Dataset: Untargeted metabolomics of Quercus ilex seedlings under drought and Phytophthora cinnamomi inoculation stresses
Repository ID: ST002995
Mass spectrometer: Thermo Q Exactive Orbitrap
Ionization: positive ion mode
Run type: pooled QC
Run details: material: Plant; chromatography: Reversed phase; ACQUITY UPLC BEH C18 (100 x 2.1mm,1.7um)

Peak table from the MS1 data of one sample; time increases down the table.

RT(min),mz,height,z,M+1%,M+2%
10.31,278.1454,2.0e6,2,27,-
10.31,368.2189,1.7e6,1,23,-
10.31,321.2393,1.5e6,-,-,-
10.32,172.1328,7.4e6,1,10,-
10.32,355.2815,5.0e6,1,21,-
10.32,194.1147,4.9e6,1,11,-
10.32,188.1277,2.2e6,-,-,-
10.32,187.1325,1.7e6,-,-,-
10.32,165.1120,1.7e6,-,-,-
10.32,210.1095,1.3e6,-,-,-
10.32,109.1009,1.3e6,-,-,-
10.32,507.4875,7.2e6,1,35,5
10.32,237.2208,3.7e6,1,19,-
10.32,344.2165,3.4e6,1,24,-
10.32,285.2897,1.8e6,-,-,-
10.32,219.2102,1.6e6,-,-,-
10.32,406.1869,1.6e6,-,-,-
10.32,322.2222,1.6e6,-,-,-
10.32,299.3049,1.5e6,1,25,-
10.32,554.3806,1.3e6,-,-,-
10.33,292.2031,7.1e6,1,19,8
10.33,677.3706,5.1e6,1,32,8
10.34,104.1067,4.4e6,-,-,-
10.34,520.3387,2.6e6,1,32,-
10.34,347.1716,2.0e6,2,29,-
10.34,279.6463,1.6e6,-,-,-
10.34,542.3208,1.5e6,1,32,-
10.34,333.2394,3.6e6,1,22,-
10.34,575.4118,1.6e6,-,-,-
10.35,478.2919,1.6e6,1,33,-
10.36,302.2448,2.6e6,-,-,-
10.36,277.2133,2.0e6,-,-,-
10.36,313.1768,4.5e6,1,21,-
10.37,325.2343,7.7e6,1,19,5
10.37,307.2238,1.3e6,-,-,-
10.37,353.2679,7.3e6,1,22,-
10.37,391.2237,4.2e6,1,22,9
10.37,370.2945,3.1e6,1,23,-
10.37,437.2203,2.7e6,1,25,-
10.37,326.1996,1.5e6,-,-,-
10.38,253.2133,6.2e6,1,15,-
10.38,425.2866,3.4e6,1,23,-
10.38,367.2812,3.0e6,1,20,-
10.40,376.3179,7.9e6,1,26,-
10.40,374.3022,6.8e6,1,24,-
10.40,745.4121,2.6e6,1,40,-
10.40,336.3254,2.1e6,1,20,-
10.40,278.1453,1.7e6,2,29,-
10.40,352.3204,1.4e6,1,28,-
10.40,439.3022,3.4e6,1,27,-
10.40,275.2576,2.9e6,1,15,-
10.41,315.2524,3.4e6,1,22,-
10.41,335.2551,2.9e6,1,25,-
10.42,385.2916,8.2e6,1,22,-
10.42,703.3863,1.3e6,1,30,-
10.42,319.2838,1.3e6,-,-,-
10.42,677.3708,1.1e7,1,31,7
10.42,497.3592,9.1e6,1,29,4
10.42,429.3178,6.8e6,1,25,-
10.42,473.3440,4.8e6,1,29,-
10.42,517.3701,3.3e6,1,25,-
10.42,347.1715,2.8e6,2,44,-
10.42,561.3963,2.4e6,1,31,-
10.42,331.2837,2.1e6,1,19,-
10.42,465.2815,1.6e6,1,29,-
10.42,479.3486,1.6e6,1,30,-
10.42,468.3886,1.5e6,-,-,-
10.42,605.4223,1.4e6,1,37,-
10.42,512.4148,1.4e6,1,34,-
10.42,424.3625,1.3e6,-,-,-
10.43,90.9764,8.6e6,-,-,-
10.43,679.4168,1.7e6,1,46,-
10.45,357.2029,5.0e6,1,21,-
10.45,309.2393,1.9e6,-,-,-
10.45,90.9764,9.2e6,-,-,-
10.45,267.2288,1.4e6,-,-,-
10.46,149.0229,4.0e6,-,-,-
10.47,425.3768,9.1e6,1,26,-
10.47,370.2320,8.5e6,1,21,-
10.47,325.3205,5.5e6,1,26,-
10.47,245.2258,4.7e6,1,19,-
10.47,348.2377,3.7e6,1,29,14
10.47,299.2365,2.6e6,2,33,-
10.47,432.2026,2.4e6,1,26,-
10.47,339.3367,2.3e6,1,23,-
10.47,75.5601,1.8e6,-,-,-
10.47,438.2192,1.7e6,-,-,-
10.47,323.3043,1.4e6,-,-,-
10.47,198.1850,1.4e6,-,-,-
10.48,311.2549,8.4e6,1,21,-
10.48,311.3052,3.5e6,1,27,-
10.48,580.3961,2.1e6,1,46,-
10.48,184.1692,1.5e6,-,-,-
10.48,559.1305,2.4e6,1,40,31
10.48,554.1750,1.3e6,1,45,-
10.49,829.5060,3.5e6,1,47,19
10.49,515.3181,2.1e6,1,18,-
10.49,350.3256,1.5e6,1,24,-
10.49,151.0961,1.3e6,-,-,-
10.50,522.3545,3.4e6,1,31,-
10.50,394.3520,3.2e6,1,23,-
10.50,575.4118,2.9e6,1,36,-
10.50,544.3363,2.5e6,1,29,-
10.50,619.4379,1.8e6,1,32,-
10.50,377.3253,1.6e6,1,22,-
10.50,487.3596,1.0e7,1,28,5
10.50,531.3858,5.4e6,1,33,6
10.50,438.3781,2.6e6,1,30,-
10.50,280.6545,2.2e6,2,32,-
10.51,482.4042,3.7e6,1,28,-
10.51,277.2133,3.4e6,1,16,-
10.51,526.4304,2.9e6,1,31,-
10.51,570.4564,1.4e6,1,33,-
10.51,104.1067,1.2e7,1,5,-
10.51,496.3388,5.7e6,1,27,-
10.51,518.3206,3.9e6,1,27,-
10.51,497.3594,3.2e6,1,29,-
10.51,267.6466,2.7e6,2,29,-
10.51,326.2450,2.2e6,1,22,-
10.51,502.3575,1.6e6,-,-,-
10.52,377.2655,7.2e6,1,21,-
10.52,349.2706,6.0e6,1,23,-
10.52,327.2886,1.4e6,-,-,-
10.53,616.5264,2.4e6,1,37,-
10.53,306.2189,1.9e6,-,-,-
10.53,335.2914,1.4e6,-,-,-
10.53,353.2445,8.0e6,1,21,6
10.53,399.2409,8.0e6,1,22,-
10.53,405.2579,5.3e6,1,19,-
10.53,352.2152,3.4e6,1,21,-
10.53,604.5263,3.0e6,1,35,-
10.53,325.2344,1.6e6,-,-,-
10.53,615.4220,1.4e6,1,54,-
10.53,454.2920,1.4e6,-,-,-
10.53,247.2415,1.3e6,-,-,-
10.54,315.2888,4.9e6,1,22,-
10.54,501.3541,4.7e6,-,-,-
10.54,265.2521,3.7e6,1,23,-
10.54,651.5521,2.7e6,1,42,-
10.54,360.3465,2.2e6,1,25,-
10.54,346.3309,1.9e6,-,-,-
10.54,332.3152,1.4e6,-,-,-
10.54,383.2633,1.3e6,1,31,-
10.54,423.3612,2.5e6,1,32,-
10.55,441.3720,9.3e6,1,33,6
10.55,439.3563,5.4e6,1,37,-
10.55,481.3130,4.1e6,1,34,-
10.56,541.3337,5.2e6,1,28,22
10.56,441.2816,1.8e6,-,-,-
10.57,337.3066,8.9e6,1,20,-
10.57,515.3182,4.0e6,1,26,-
10.58,339.2500,2.1e6,1,18,-
10.58,323.1952,1.1e7,1,17,-
10.58,301.2134,4.2e6,1,18,-
10.58,363.1836,2.7e6,1,21,-
10.58,279.2315,1.9e6,1,16,-
10.58,385.1656,1.6e6,1,19,-
10.58,499.1272,1.6e6,1,42,29
10.58,333.1505,1.4e6,-,-,-
10.58,335.1509,1.3e6,-,-,-
10.59,256.2630,9.7e6,1,18,-
10.59,104.1067,6.2e6,1,6,-
10.59,301.2008,3.7e6,1,26,13
10.59,522.3546,2.7e6,1,28,-
10.59,393.2394,1.9e6,1,26,-
10.59,544.3364,1.9e6,1,30,-
10.59,280.6544,1.7e6,2,26,-
10.59,391.1824,1.5e6,1,22,-
10.59,365.2655,1.8e6,1,28,-
10.60,501.3542,1.6e6,-,-,-
10.60,497.3591,3.0e6,1,31,-
10.62,328.2604,8.8e6,1,21,-
10.62,351.2498,2.7e6,-,-,-
10.62,306.2786,2.3e6,1,18,-
10.62,322.2710,2.3e6,1,17,-
10.62,140.0679,1.6e6,-,-,-
10.62,157.0832,1.4e6,-,-,-
10.62,70.9802,2.6e6,-,-,-
10.63,439.3562,8.7e6,1,37,-
10.63,469.0803,1.6e6,1,37,24
10.63,479.3486,7.7e6,1,33,-
10.63,541.3345,4.2e6,1,31,-
10.63,191.1790,3.1e6,1,16,-
10.63,501.3303,1.6e6,1,31,-
10.64,125.9860,9.2e6,-,-,-
10.65,533.5006,1.2e7,1,35,7
10.65,340.2152,8.4e6,1,20,-
10.65,294.2188,4.7e6,1,23,-
10.65,207.1739,2.9e6,1,17,-
10.65,511.5187,2.3e6,1,39,-
10.66,736.6202,1.4e6,1,50,-
10.67,441.3721,8.6e6,1,35,-
10.67,423.3612,6.0e6,1,38,-
10.67,543.3347,5.4e6,1,36,7
10.67,376.3178,4.2e6,1,22,-
10.67,457.3666,2.2e6,1,30,-
10.67,497.3385,1.5e6,1,34,-
10.67,549.3517,1.5e6,1,28,-
10.67,458.3979,1.3e6,-,-,-
10.68,325.2708,4.7e6,1,19,-
10.69,353.2655,6.2e6,1,22,-
10.69,545.4012,2.0e6,1,37,-
10.69,589.4271,1.3e6,1,30,-
10.69,413.3229,1.2e7,1,24,-
10.69,457.3490,8.7e6,1,24,-
10.69,102.1275,5.4e6,-,-,-
10.69,501.3751,4.1e6,1,31,-
10.69,408.3675,1.8e6,-,-,-
10.69,348.2864,1.5e6,-,-,-
10.70,88.1118,3.6e6,-,-,-
10.70,303.2312,1.5e6,-,-,-
10.70,74.0962,8.4e6,-,-,-
10.70,290.2447,4.7e6,1,13,-
10.70,268.2632,3.9e6,-,-,-
10.71,313.3202,6.1e6,1,24,-
10.71,341.3523,4.2e6,1,24,-
10.71,356.2793,1.3e6,-,-,-
10.72,441.8877,8.8e6,2,53,-
10.72,440.2350,5.4e6,1,22,-
10.72,350.2531,4.9e6,1,27,16
10.72,327.3358,4.0e6,1,23,-
10.72,247.2416,4.0e6,1,19,-
10.72,76.0639,3.7e6,-,-,-
10.72,70.5685,3.0e6,-,-,-
10.72,582.5230,2.9e6,2,61,-
10.72,482.3820,1.9e6,-,-,-
10.72,424.2181,1.6e6,-,-,-
10.72,928.7733,1.6e6,-,-,-
10.72,73.2394,1.4e6,-,-,-
10.72,392.1940,1.3e6,-,-,-
10.72,647.5019,6.2e6,1,33,11
10.72,382.2026,3.9e6,1,26,74
10.72,382.2790,3.4e6,1,37,18
10.72,79.0751,3.1e6,-,-,-
10.72,325.3212,3.0e6,1,24,-
10.72,502.2053,2.2e6,1,22,-
10.72,361.2341,2.2e6,-,-,-
10.72,390.1975,2.0e6,-,-,-
10.73,434.2182,5.5e6,1,21,-
10.73,301.7000,1.4e6,-,-,-
10.73,582.4120,2.5e6,1,49,-
10.73,418.2022,1.6e6,1,31,-
10.74,125.9859,8.0e6,-,-,-
10.74,485.3592,2.5e6,1,35,-
10.76,379.2811,7.3e6,1,22,-
10.76,415.2358,3.3e6,1,24,-
10.76,634.5371,2.3e6,1,38,-
10.76,331.2838,1.5e6,-,-,-
10.76,421.2529,1.3e6,-,-,-
10.76,369.2394,1.4e6,-,-,-
10.76,573.5319,1.4e6,1,43,-
10.76,449.3379,1.3e6,1,28,-
10.77,466.5336,1.9e6,1,37,-
10.79,319.1938,2.1e6,-,-,-
10.79,325.2108,1.7e6,-,-,-
10.80,489.4016,2.3e6,1,30,-
10.81,501.3750,1.8e6,1,35,-
10.81,441.2514,1.4e6,-,-,-
10.82,330.2761,1.2e7,1,20,-
10.82,325.2707,3.8e6,1,20,-
10.82,308.2942,3.4e6,1,20,-
10.82,413.3228,2.9e6,1,30,-
10.82,457.3489,2.5e6,1,28,14
10.82,395.2550,1.8e6,1,27,-
10.82,505.2528,1.3e6,1,19,-
10.82,369.2967,3.8e6,1,19,-
10.83,292.2605,4.2e6,1,18,-
10.83,270.2786,2.4e6,1,15,-
10.84,185.0417,3.3e6,-,-,-
10.84,365.3019,1.3e6,1,20,-
10.85,483.3801,1.9e6,1,34,-
10.85,568.1904,1.4e6,1,50,33
10.85,573.1457,1.3e6,1,57,43
10.86,367.2811,1.3e6,1,25,-
10.89,318.2761,9.8e6,1,22,-
10.89,296.2943,3.5e6,1,20,-
10.89,305.2445,1.6e6,-,-,-
10.89,337.3068,2.2e6,1,21,-
10.89,323.2550,2.1e6,1,19,-
10.90,494.5648,1.2e7,1,39,7
10.90,495.3797,2.8e6,1,28,-
10.91,408.3075,1.7e6,1,22,-
10.91,379.3174,8.1e6,1,24,-
10.92,367.2811,2.3e6,1,23,-
10.93,306.2761,2.1e6,1,19,-
10.93,284.2942,1.6e6,1,19,-
10.95,335.2914,2.3e6,-,-,-
10.95,349.2706,1.4e6,1,27,-
10.95,503.3697,1.6e6,1,32,-
10.96,625.5865,2.3e6,1,45,-
10.96,508.5806,1.5e6,1,35,-
10.96,327.2200,4.4e6,1,18,-
10.96,341.1993,2.2e6,1,20,17
10.96,525.3751,1.8e6,1,31,-
10.96,373.2256,1.3e6,-,-,-
10.97,437.3229,3.5e6,1,28,-
10.97,481.3490,2.8e6,1,31,-
10.97,350.3022,2.7e6,1,20,-
10.97,393.2967,1.6e6,1,21,-
10.98,173.9845,2.8e6,-,-,-
10.99,467.2430,1.5e6,1,41,-
10.99,284.2942,6.5e6,1,20,-
11.01,353.2355,2.0e6,-,-,-
11.01,367.2149,1.5e6,1,21,-
11.01,321.2094,1.5e6,-,-,-
11.02,463.3535,1.4e6,1,35,-
11.03,310.3099,6.1e6,1,23,-
11.03,429.2393,5.4e6,1,27,-
11.03,149.0229,4.8e6,-,-,-
11.03,450.3569,2.6e6,1,32,-
11.03,803.5419,1.8e6,1,57,-
11.03,436.3413,1.4e6,1,26,-
11.05,371.3148,2.2e6,1,24,-
11.05,813.5107,1.5e6,1,50,-
11.07,536.6119,1.9e6,1,35,-
11.07,397.2707,1.4e6,-,-,-
11.10,481.2832,2.5e6,1,29,-
11.10,463.3536,1.3e6,1,27,-
11.16,679.5471,5.6e6,1,37,10
11.19,162.9912,1.9e6,-,-,-
11.27,355.2513,2.3e6,1,22,-
11.27,149.0175,1.4e6,-,-,-
11.29,419.3147,3.7e6,1,29,-
11.29,457.2705,2.5e6,1,33,-
11.31,338.3410,7.7e6,1,23,-
11.31,376.2968,1.9e6,1,35,-
11.35,455.3122,2.9e6,1,29,-
11.42,149.0059,1.4e6,1,16,-
11.42,116.9816,1.3e6,-,-,-
11.50,149.0229,3.1e6,-,-,-
11.51,603.5422,2.0e6,1,32,-
11.54,469.3279,9.3e6,1,30,6
11.54,447.3447,1.4e6,1,39,-
11.55,149.0180,1.6e6,-,-,-
11.58,362.3386,1.4e6,-,-,-
11.60,441.3329,3.3e6,1,30,-
11.61,116.9816,1.3e6,-,-,-
11.62,217.0678,1.5e6,-,-,-
11.62,116.9819,1.3e6,-,-,-
11.68,149.0057,1.5e6,-,-,-
11.72,116.9815,1.4e6,-,-,-
11.74,376.3542,1.5e6,-,-,-
11.74,149.0179,1.5e6,-,-,-
11.74,116.9899,1.3e6,-,-,-
11.75,116.9816,1.3e6,-,-,-
11.78,149.0063,1.4e6,-,-,-
11.79,631.5736,8.1e6,1,46,10
11.88,149.0058,1.5e6,-,-,-
11.89,116.9817,1.5e6,-,-,-
11.93,149.0229,3.1e6,-,-,-
11.94,492.8834,1.5e6,-,-,-
11.97,116.9816,1.5e6,-,-,-
11.98,236.0711,2.2e6,-,-,-
11.99,430.9129,1.9e6,-,-,-
12.02,961.8023,5.7e6,1,57,23
12.03,569.3801,6.1e6,1,34,8
12.03,116.9822,1.7e6,-,-,-
12.03,149.0070,1.6e6,-,-,-
12.05,513.3695,1.2e7,1,34,6
12.06,685.4345,8.0e6,1,46,11
12.06,492.4402,2.8e6,1,38,-
12.06,722.5260,2.5e6,1,59,-
12.06,663.4524,1.7e6,1,50,-
12.06,701.4083,1.4e6,1,44,-
12.10,929.8242,2.9e6,1,73,24
12.11,116.9899,1.3e6,-,-,-
12.13,149.0058,1.7e6,-,-,-
12.13,116.9816,1.3e6,-,-,-
12.16,149.0180,1.6e6,-,-,-
12.18,116.9817,1.3e6,-,-,-
12.21,116.9900,1.3e6,-,-,-
12.23,116.9822,1.4e6,-,-,-
12.25,116.9816,1.5e6,-,-,-
12.26,149.0063,1.5e6,-,-,-
12.27,116.9900,1.3e6,-,-,-
12.28,149.0064,1.5e6,-,-,-
12.28,116.9815,1.4e6,-,-,-
12.30,116.9821,1.3e6,-,-,-
12.30,163.0127,2.4e6,-,-,-
12.31,149.0060,1.7e6,-,-,-
12.32,211.1301,1.5e6,-,-,-
12.33,215.0521,3.6e6,-,-,-
12.37,149.0058,1.8e6,-,-,-
12.38,149.0067,1.4e6,-,-,-
12.39,116.9815,1.5e6,-,-,-
12.42,116.9817,1.5e6,-,-,-
12.43,116.9822,1.5e6,-,-,-
12.45,202.1798,3.8e6,-,-,-
12.48,162.9912,2.4e6,-,-,-
12.48,304.2994,2.1e6,-,-,-
12.48,116.9820,1.3e6,-,-,-
12.49,203.1131,1.5e6,-,-,-
12.49,201.1192,1.3e6,-,-,-
12.50,116.9900,1.4e6,-,-,-
12.50,217.1041,1.3e6,-,-,-
12.51,220.9341,1.0e7,-,-,-
12.52,149.0062,1.7e6,-,-,-
12.53,362.9256,2.5e6,-,-,-
12.53,122.0961,2.6e6,-,-,-
12.54,204.9567,1.3e6,-,-,-
